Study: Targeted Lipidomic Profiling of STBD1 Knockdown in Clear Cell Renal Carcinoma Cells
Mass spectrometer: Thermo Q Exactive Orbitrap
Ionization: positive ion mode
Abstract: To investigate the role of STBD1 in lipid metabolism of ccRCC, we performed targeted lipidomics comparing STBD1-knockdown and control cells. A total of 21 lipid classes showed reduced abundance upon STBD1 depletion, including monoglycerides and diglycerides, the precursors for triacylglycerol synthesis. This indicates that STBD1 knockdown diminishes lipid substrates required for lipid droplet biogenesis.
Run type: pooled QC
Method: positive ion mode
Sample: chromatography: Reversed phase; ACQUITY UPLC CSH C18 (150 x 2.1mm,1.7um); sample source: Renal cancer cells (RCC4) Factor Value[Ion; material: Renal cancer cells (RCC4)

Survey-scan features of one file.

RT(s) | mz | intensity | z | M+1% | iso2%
979 | 575.5036 | 7.3e5 | - | - | -
979 | 605.5504 | 6.8e5 | - | - | -
979 | 912.8015 | 4.1e5 | 1 | 57 | -
979 | 865.8035 | 3.5e5 | - | - | -
979 | 918.8468 | 2.9e5 | - | - | -
979 | 279.2317 | 2.5e5 | - | - | -
979 | 1451.0650 | 2.2e5 | - | - | -
979 | 295.2265 | 1.4e5 | - | - | -
979 | 452.3942 | 1.4e5 | - | - | -
979 | 766.5811 | 1.2e5 | - | - | -
980 | 1542.4403 | 5.8e5 | - | - | -
980 | 916.8335 | 5.2e5 | - | - | -
980 | 891.8205 | 4.3e5 | - | - | -
980 | 958.8789 | 3.6e5 | 1 | 61 | -
980 | 869.6994 | 3.3e5 | 1 | 46 | -
980 | 895.7158 | 3.1e5 | 1 | 72 | -
980 | 944.8644 | 2.8e5 | - | - | -
980 | 1028.8640 | 2.1e5 | 1 | 89 | -
980 | 964.8324 | 2.1e5 | - | - | -
981 | 938.8169 | 3.6e5 | 1 | 81 | -
981 | 984.8955 | 1.9e5 | 1 | 67 | -
981 | 1434.0417 | 1.3e5 | - | - | -
981 | 255.2315 | 9.1e4 | - | - | -
983 | 661.0750 | 1.9e5 | 2 | 110 | -
983 | 941.8220 | 1.4e5 | - | - | -
983 | 970.8787 | 1.4e5 | 1 | 70 | -
983 | 917.7575 | 1.2e5 | - | - | -
983 | 922.7335 | 1.2e5 | - | - | -
985 | 955.7733 | 4.3e5 | 1 | 65 | -
985 | 981.7880 | 1.3e5 | - | - | -
985 | 520.5385 | 9.2e4 | - | - | -
985 | 218.9196 | 5.4e4 | - | - | -
985 | 237.2209 | 5.0e4 | - | - | -
985 | 227.1273 | 4.9e4 | - | - | -
985 | 759.2232 | 4.1e4 | - | - | -
986 | 815.7098 | 7.8e5 | 1 | 48 | 20
986 | 697.5897 | 4.2e5 | 1 | 50 | -
986 | 780.7442 | 3.1e5 | - | - | -
986 | 785.6994 | 2.7e5 | - | - | -
986 | 537.4882 | 2.4e5 | - | - | -
986 | 857.6998 | 1.4e5 | - | - | -
986 | 509.4935 | 1.2e5 | - | - | -
986 | 811.7164 | 9.4e4 | 1 | 50 | -
986 | 565.5193 | 6.8e4 | - | - | -
986 | 584.4735 | 6.6e4 | - | - | -
986 | 420.8850 | 4.5e4 | - | - | -
986 | 439.3821 | 4.4e4 | - | - | -
986 | 228.2321 | 4.1e4 | - | - | -
988 | 1600.4425 | 7.7e5 | 1 | 143 | -
988 | 563.5034 | 3.6e5 | - | - | -
988 | 1613.4577 | 2.9e5 | 1 | 125 | -
988 | 589.5190 | 1.7e5 | - | - | -
988 | 806.7608 | 1.5e5 | - | - | -
988 | 883.7171 | 1.4e5 | 1 | 73 | -
988 | 591.5346 | 8.6e4 | - | - | -
988 | 535.5088 | 7.9e4 | - | - | -
988 | 748.5281 | 7.9e4 | - | - | -
988 | 235.2053 | 6.8e4 | - | - | -
988 | 255.1951 | 6.7e4 | - | - | -
988 | 483.4085 | 6.6e4 | - | - | -
988 | 223.1689 | 6.0e4 | - | - | -
988 | 600.4687 | 5.9e4 | - | - | -
988 | 229.1432 | 5.7e4 | - | - | -
988 | 284.2947 | 5.4e4 | - | - | -
988 | 285.2059 | 5.4e4 | - | - | -
988 | 252.2036 | 5.3e4 | - | - | -
988 | 1079.9514 | 4.9e4 | - | - | -
988 | 990.8474 | 4.3e4 | - | - | -
990 | 914.8175 | 6.7e5 | 1 | 60 | -
990 | 1036.9274 | 2.0e5 | - | - | -
990 | 994.8800 | 1.9e5 | 1 | 67 | -
990 | 973.7614 | 1.7e5 | 1 | 73 | -
990 | 996.8943 | 1.4e5 | 1 | 46 | -
990 | 1010.9089 | 1.3e5 | 1 | 85 | -
990 | 1022.9100 | 1.2e5 | - | - | -
990 | 1062.9432 | 1.0e5 | - | - | -
990 | 948.7506 | 9.6e4 | - | - | -
990 | 999.7769 | 9.1e4 | - | - | -
990 | 1008.8945 | 7.4e4 | 1 | 63 | -
990 | 352.8972 | 5.3e4 | - | - | -
990 | 293.2108 | 5.2e4 | - | - | -
990 | 685.2045 | 4.4e4 | - | - | -
990 | 392.2875 | 4.2e4 | - | - | -
990 | 408.3686 | 4.0e4 | - | - | -
990 | 680.4807 | 3.8e4 | - | - | -
991 | 1004.8645 | 2.9e5 | 1 | 88 | -
991 | 352.1081 | 2.2e5 | - | - | -
991 | 919.7730 | 2.1e5 | - | - | -
991 | 216.9225 | 1.4e5 | - | - | -
991 | 454.2320 | 7.9e4 | - | - | -
991 | 276.1957 | 4.2e4 | - | - | -
993 | 908.8076 | 5.2e5 | - | - | -
993 | 832.7755 | 1.5e5 | - | - | -
993 | 987.8601 | 1.1e5 | - | - | -
995 | 502.2928 | 5.1e5 | - | - | -
995 | 269.2111 | 4.2e5 | - | - | -
995 | 972.8959 | 3.5e5 | 1 | 74 | -
995 | 949.7452 | 3.4e5 | - | - | -
995 | 940.7206 | 2.3e5 | 1 | 76 | -
995 | 327.2530 | 2.0e5 | - | - | -
